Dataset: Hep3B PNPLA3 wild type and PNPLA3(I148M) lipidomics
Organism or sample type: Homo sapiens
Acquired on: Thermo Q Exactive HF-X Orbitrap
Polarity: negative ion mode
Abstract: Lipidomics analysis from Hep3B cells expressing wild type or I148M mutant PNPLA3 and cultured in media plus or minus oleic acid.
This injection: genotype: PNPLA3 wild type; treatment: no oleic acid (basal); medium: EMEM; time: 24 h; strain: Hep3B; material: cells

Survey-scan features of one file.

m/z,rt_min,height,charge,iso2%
801.612,10.35,6.3e4,-,-
927.521,10.37,1.9e5,1,-
425.400,10.37,1.3e5,-,-
892.465,10.37,1.3e5,1,-
796.591,10.37,1.1e5,-,-
815.508,10.37,1.1e5,-,-
768.683,10.37,1.0e5,-,-
684.502,10.37,9.0e4,-,-
816.606,10.37,7.3e4,-,-
344.979,10.37,6.9e4,-,-
841.630,10.37,4.9e4,-,-
844.595,10.38,3.3e5,1,-
815.651,10.38,3.1e5,-,-
898.482,10.38,2.4e5,1,-
544.450,10.38,1.1e5,-,-
728.603,10.38,1.0e5,-,-
876.495,10.38,9.5e4,-,-
966.469,10.38,8.1e4,-,-
744.596,10.38,6.9e4,-,-
764.602,10.38,5.5e4,-,-
800.610,10.39,2.5e5,-,-
735.581,10.39,1.7e5,-,-
702.505,10.39,1.5e5,-,-
294.179,10.39,6.7e4,-,-
554.454,10.39,5.2e4,-,-
723.501,10.41,6.5e4,-,-
700.620,10.41,4.6e4,-,-
214.407,10.42,1.9e5,-,-
953.536,10.42,1.9e5,-,-
846.529,10.42,1.8e5,-,-
795.588,10.42,1.6e5,-,-
951.522,10.42,1.6e5,1,-
859.581,10.42,1.4e5,1,-
571.469,10.42,1.2e5,-,-
701.615,10.42,5.6e4,-,-
911.556,10.44,2.9e5,-,-
508.473,10.44,1.5e5,1,-
816.655,10.44,1.4e5,-,-
823.624,10.44,1.0e5,-,-
703.510,10.44,8.2e4,-,-
906.546,10.44,7.6e4,-,-
248.953,10.44,7.2e4,-,-
749.605,10.44,5.5e4,-,-
223.028,10.44,5.5e4,-,-
714.552,10.45,2.5e5,1,-
727.600,10.45,1.1e5,-,-
841.522,10.47,3.7e5,1,-
935.565,10.47,1.4e5,1,-
1094.684,10.47,1.3e5,1,-
856.532,10.47,1.2e5,-,-
954.541,10.47,1.0e5,-,-
909.507,10.47,9.1e4,1,-
797.518,10.47,8.4e4,-,-
228.905,10.47,5.0e4,-,-
728.644,10.47,4.0e4,-,-
226.978,10.48,1.6e5,-,-
926.591,10.48,1.1e5,-,-
694.430,10.48,5.8e4,-,-
699.617,10.50,1.5e5,-,-
777.591,10.50,5.8e4,-,-
778.525,10.51,8.4e4,-,-
483.441,10.51,7.1e4,-,-
782.535,10.51,6.7e4,-,-
300.096,10.53,6.9e4,-,-
280.983,10.53,5.7e4,-,-
794.555,10.54,1.7e5,-,-
219.878,10.54,5.0e4,-,-
742.635,10.56,1.3e5,-,-
1492.111,10.56,1.2e5,-,-
728.524,10.56,1.2e5,-,-
939.521,10.56,1.2e5,-,-
843.523,10.56,8.7e4,-,-
823.531,10.56,7.3e4,-,-
831.647,10.56,7.3e4,-,-
216.879,10.56,5.4e4,-,-
1477.099,10.57,2.6e5,1,36
707.487,10.57,1.3e5,-,-
812.585,10.57,9.4e4,-,-
1476.099,10.59,1.6e5,-,-
1574.099,10.59,1.5e5,1,-
1454.075,10.59,1.1e5,-,-
1465.080,10.59,9.2e4,1,-
1487.080,10.59,9.0e4,-,-
702.586,10.60,1.5e5,-,-
864.576,10.60,1.5e5,-,-
862.547,10.60,1.4e5,-,-
1491.112,10.60,1.2e5,-,-
748.951,10.62,1.6e5,-,-
748.670,10.62,1.4e5,-,-
1586.105,10.62,1.3e5,1,-
829.570,10.62,9.5e4,-,-
1518.120,10.63,2.8e5,1,48
737.537,10.63,2.1e5,1,-
945.511,10.63,1.6e5,-,-
833.600,10.63,8.4e4,-,-
747.204,10.65,3.1e5,1,-
741.647,10.65,3.0e5,-,-
748.489,10.65,2.5e5,-,-
831.527,10.65,1.5e5,-,-
688.495,10.65,1.5e5,-,-
797.645,10.65,1.5e5,-,-
1503.112,10.65,1.3e5,1,-
764.556,10.65,9.9e4,-,-
747.690,10.66,1.8e5,-,-
741.584,10.66,1.1e5,-,-
534.489,10.67,3.6e5,1,-
313.078,10.67,1.1e5,-,-
236.105,10.67,7.7e4,-,-
1028.253,10.69,1.7e5,1,-
986.535,10.69,1.2e5,-,-
212.640,10.69,8.0e4,-,-
1656.120,10.71,3.3e5,1,80
980.519,10.71,1.7e5,-,-
850.104,10.71,1.5e5,-,-
820.570,10.71,1.5e5,-,-
857.836,10.71,1.4e5,-,-
843.379,10.71,1.4e5,-,-
1621.114,10.71,1.3e5,-,-
952.607,10.71,1.3e5,-,-
411.384,10.71,6.8e4,-,-
481.332,10.72,2.1e5,-,-
865.580,10.72,1.1e5,-,-
212.645,10.72,1.0e5,-,-
779.640,10.73,1.3e5,-,-
313.238,10.73,1.0e5,-,-
210.883,10.73,7.0e4,-,-
721.588,10.73,6.8e4,-,-
815.650,10.75,1.9e5,-,-
944.563,10.75,1.4e5,1,-
1683.139,10.75,1.2e5,-,-
1453.094,10.76,3.3e5,1,51
722.616,10.76,2.5e5,-,-
473.282,10.76,2.1e5,-,-
771.518,10.76,1.5e5,-,-
1624.076,10.76,1.2e5,-,-
686.477,10.78,2.8e5,1,-
781.631,10.78,2.5e5,-,-
743.594,10.78,1.4e5,-,-
796.514,10.79,3.9e5,1,-
806.534,10.79,3.5e5,1,-
1583.107,10.79,3.4e5,-,-
561.227,10.79,3.1e5,-,-
659.466,10.79,3.0e5,-,-
475.360,10.79,2.9e5,-,-
724.492,10.79,1.4e5,-,-
759.518,10.81,3.9e5,1,-
1025.253,10.81,3.3e5,1,97
562.228,10.81,2.2e5,-,-
880.487,10.81,2.0e5,-,-
750.161,10.81,1.8e5,-,-
531.350,10.81,1.7e5,-,-
453.431,10.81,1.6e5,-,-
473.345,10.81,1.6e5,-,-
565.230,10.81,1.4e5,-,-
297.153,10.81,1.2e5,-,-
874.553,10.81,1.2e5,-,-
747.610,10.82,3.5e5,-,-
560.228,10.82,2.8e5,-,-
479.351,10.82,2.3e5,-,-
557.228,10.82,2.2e5,-,-
439.415,10.82,2.0e5,-,-
797.534,10.82,1.9e5,-,-
455.411,10.82,1.8e5,-,-
1488.167,10.82,1.6e5,1,-
467.447,10.82,1.3e5,-,-
242.176,10.82,1.2e5,-,-
474.286,10.82,1.2e5,-,-
1447.126,10.84,3.8e5,1,-
719.586,10.84,2.8e5,1,-
822.530,10.84,2.5e5,-,-
902.590,10.84,1.9e5,-,-
483.442,10.84,1.8e5,-,-
750.917,10.84,1.7e5,-,-
769.696,10.84,1.4e5,-,-
685.481,10.84,1.2e5,-,-
750.449,10.85,3.6e5,-,-
1594.083,10.85,2.9e5,1,-
1462.071,10.85,2.6e5,-,-
1582.103,10.85,2.6e5,-,-
864.557,10.85,2.5e5,-,-
750.427,10.85,1.5e5,-,-
735.580,10.85,1.3e5,-,-
1568.068,10.87,2.8e5,1,70
756.557,10.87,1.7e5,-,-
1466.077,10.87,1.7e5,-,-
768.680,10.88,3.0e5,-,-
756.411,10.88,2.9e5,-,-
763.593,10.90,3.8e5,-,-
762.612,10.90,2.5e5,-,-
892.465,10.90,2.4e5,-,-
763.130,10.90,1.9e5,-,-
913.570,10.91,1.5e5,-,-
757.401,10.91,1.5e5,-,-
906.503,10.95,3.2e5,1,-
1480.114,10.95,2.1e5,-,-
783.905,10.97,3.0e5,-,-
771.268,10.97,2.7e5,-,-
788.128,10.97,2.5e5,-,-
865.579,10.97,1.6e5,-,-
302.827,10.97,1.4e5,-,-
782.109,10.98,2.5e5,-,-
793.535,10.98,2.3e5,-,-
795.017,10.98,2.0e5,-,-
1577.082,10.98,1.7e5,-,-
1578.055,11.00,3.8e5,1,-
847.536,11.00,3.4e5,-,-
776.413,11.01,2.8e5,-,-
722.535,11.03,2.9e5,-,-
721.500,11.03,2.1e5,-,-
761.533,11.03,2.1e5,-,-
841.576,11.03,2.0e5,-,-
1641.093,11.04,3.2e5,-,-
720.498,11.06,2.6e5,-,-
1532.089,11.06,2.5e5,-,-
928.606,11.06,2.3e5,1,-
726.506,11.06,2.0e5,-,-
200.640,11.06,1.8e5,-,-
768.546,11.07,3.0e5,-,-
206.640,11.07,2.2e5,-,-
206.645,11.07,1.8e5,-,-
840.574,11.08,3.8e5,-,-
956.520,11.08,3.2e5,1,-
819.680,11.08,2.8e5,-,-
784.512,11.08,2.7e5,-,-
746.513,11.08,2.6e5,-,-
777.963,11.08,1.7e5,-,-
820.671,11.08,1.5e5,-,-
761.580,11.10,3.0e5,-,-
206.891,11.10,1.6e5,-,-
827.998,11.11,2.0e5,-,-
782.533,11.11,1.8e5,-,-
206.896,11.11,1.5e5,-,-
874.554,11.14,3.0e5,-,-
836.583,11.14,1.8e5,-,-
785.518,11.16,1.7e5,-,-
756.479,11.17,3.4e5,-,-
1594.096,11.17,2.0e5,-,-
439.415,11.17,1.6e5,-,-
935.597,11.17,1.6e5,-,-
1446.053,11.20,3.8e5,1,51
1592.089,11.20,2.8e5,-,-
1616.088,11.22,3.4e5,-,-
734.497,11.22,2.3e5,-,-
735.500,11.22,2.3e5,-,-
1618.098,11.22,2.0e5,-,-
793.628,11.23,2.1e5,-,-
1642.103,11.26,2.7e5,-,-
732.695,11.29,3.6e5,-,-
744.389,11.29,3.5e5,-,-
868.464,11.29,3.0e5,1,-
783.498,11.29,2.9e5,-,-
1593.093,11.29,2.8e5,-,-
798.607,11.30,2.5e5,-,-
1600.058,11.30,2.1e5,-,-
1601.062,11.32,3.8e5,1,-
1473.068,11.32,3.1e5,-,-
200.640,11.32,1.5e5,-,-
311.168,11.33,3.0e5,-,-
1572.102,11.33,2.5e5,1,-
727.647,11.36,1.7e5,-,-
887.039,11.37,3.4e5,-,-
764.419,11.37,2.9e5,2,-
302.832,11.37,2.6e5,-,-
765.917,11.37,2.5e5,-,-
762.600,11.37,2.4e5,-,-
1015.508,11.37,2.3e5,-,-
325.184,11.37,1.7e5,-,-
1518.072,11.37,1.7e5,-,-
303.233,11.37,1.6e5,-,-
878.910,11.39,3.6e5,-,-
221.644,11.39,2.6e5,-,-
894.481,11.40,2.7e5,-,-
221.638,11.40,2.6e5,-,-
771.737,11.40,2.6e5,-,-
795.974,11.40,2.3e5,-,-
809.229,11.40,2.2e5,-,-
759.390,11.40,2.1e5,-,-
232.931,11.42,3.6e5,-,-
829.625,11.42,2.8e5,-,-
798.530,11.42,2.6e5,-,-
1526.039,11.42,2.5e5,-,-
802.977,11.42,2.3e5,-,-
200.645,11.43,1.5e5,-,-
226.978,11.45,2.4e5,-,-
1299.780,11.48,2.5e5,-,-
701.584,11.48,1.5e5,-,-
411.384,11.48,1.2e5,-,-
858.526,11.49,2.3e5,-,-
894.548,11.49,1.5e5,-,-
1480.038,11.49,1.4e5,1,-
1612.147,11.49,1.2e5,-,-
770.570,11.49,1.1e5,-,-
1592.085,11.49,1.0e5,-,-
932.518,11.50,1.8e5,-,-
850.484,11.50,1.0e5,-,-
938.535,11.52,1.3e5,-,-
206.972,11.52,1.1e5,-,-
898.570,11.52,1.1e5,-,-
829.023,11.52,9.6e4,-,-
1507.061,11.52,8.8e4,-,-
207.144,11.52,7.0e4,-,-
720.106,11.52,6.6e4,-,-
806.496,11.53,1.3e5,-,-
1472.067,11.55,3.8e5,1,48
832.586,11.55,1.5e5,-,-
1446.049,11.55,1.3e5,1,-
844.465,11.56,1.6e5,-,-
743.595,11.56,1.2e5,-,-
236.105,11.56,7.3e4,-,-
474.286,11.56,6.6e4,-,-
481.332,11.58,1.6e5,-,-
1456.036,11.58,1.4e5,1,-
895.487,11.58,8.3e4,-,-
1568.088,11.59,2.2e5,1,47
740.585,11.59,1.5e5,-,-
879.519,11.59,1.4e5,-,-
742.631,11.59,9.5e4,-,-
203.059,11.59,6.2e4,-,-
1482.052,11.61,1.6e5,1,45
860.584,11.61,1.2e5,-,-
854.512,11.61,1.0e5,-,-
810.952,11.61,9.7e4,-,-
1552.057,11.62,2.3e5,1,50
1594.102,11.62,1.7e5,1,56
740.897,11.62,1.3e5,-,-
817.296,11.62,8.4e4,-,-
495.478,11.62,7.6e4,-,-
202.632,11.62,7.2e4,-,-
890.591,11.64,3.2e5,1,-
746.431,11.64,1.6e5,-,-
734.687,11.64,1.6e5,-,-
876.498,11.64,1.5e5,-,-
740.883,11.64,1.2e5,-,-
1542.072,11.64,1.1e5,-,-
673.482,11.64,9.4e4,-,-
881.601,11.64,7.6e4,-,-
207.088,11.64,5.0e4,-,-
878.517,11.65,2.6e5,-,-
870.482,11.65,1.6e5,1,-
723.496,11.65,1.1e5,-,-
226.978,11.65,7.9e4,-,-
740.169,11.65,7.8e4,-,-
801.548,11.65,6.8e4,-,-
202.637,11.65,5.5e4,-,-
1460.067,11.67,8.6e4,-,-
1578.070,11.67,8.5e4,1,-
814.500,11.67,8.0e4,-,-
819.550,11.67,7.3e4,-,-
858.524,11.68,1.9e5,1,-
731.622,11.68,1.6e5,-,-
1620.113,11.68,7.3e4,-,-
704.523,11.71,3.2e5,-,-
440.419,11.71,5.7e4,-,-
511.473,11.71,5.4e4,-,-
904.534,11.72,8.4e4,-,-
397.369,11.72,8.2e4,-,-
1555.163,11.74,1.5e5,1,-
1529.141,11.74,1.5e5,1,-
1588.141,11.74,8.0e4,-,-
294.179,11.74,7.0e4,-,-
1589.147,11.75,1.5e5,-,-
791.081,11.75,1.1e5,-,-
734.535,11.75,8.9e4,-,-
736.581,11.75,8.5e4,-,-
1550.210,11.77,2.3e5,1,53
1517.145,11.77,1.5e5,1,-
933.578,11.77,1.4e5,-,-
892.602,11.77,7.0e4,-,-
214.403,11.78,2.2e5,-,-
927.562,11.78,1.7e5,-,-
797.186,11.78,1.5e5,-,-
795.588,11.78,9.9e4,-,-
804.212,11.78,9.1e4,-,-
1606.184,11.78,8.0e4,-,-
1543.164,11.80,3.1e5,1,37
904.607,11.80,3.0e5,1,-
1581.180,11.80,2.9e5,1,45
798.029,11.80,1.3e5,-,-
787.572,11.80,1.2e5,-,-
797.201,11.80,1.0e5,-,-
804.206,11.80,1.0e5,-,-
820.510,11.80,6.7e4,-,-
770.560,11.81,1.1e5,-,-
484.999,11.81,5.6e4,-,-
1612.150,11.83,1.9e5,1,61
1638.162,11.83,1.1e5,1,-
1636.150,11.83,8.7e4,-,-
790.953,11.83,7.6e4,-,-
1499.085,11.83,5.9e4,-,-
690.499,11.83,4.9e4,-,-
1574.131,11.84,2.6e5,1,55
920.516,11.84,1.4e5,-,-
676.492,11.84,1.3e5,-,-
790.970,11.84,1.2e5,-,-
207.144,11.84,7.6e4,-,-
1539.130,11.84,7.0e4,-,-
582.510,11.86,3.9e5,-,-
899.565,11.86,3.8e5,1,-
731.541,11.86,3.1e5,1,-
920.564,11.86,2.6e5,1,-
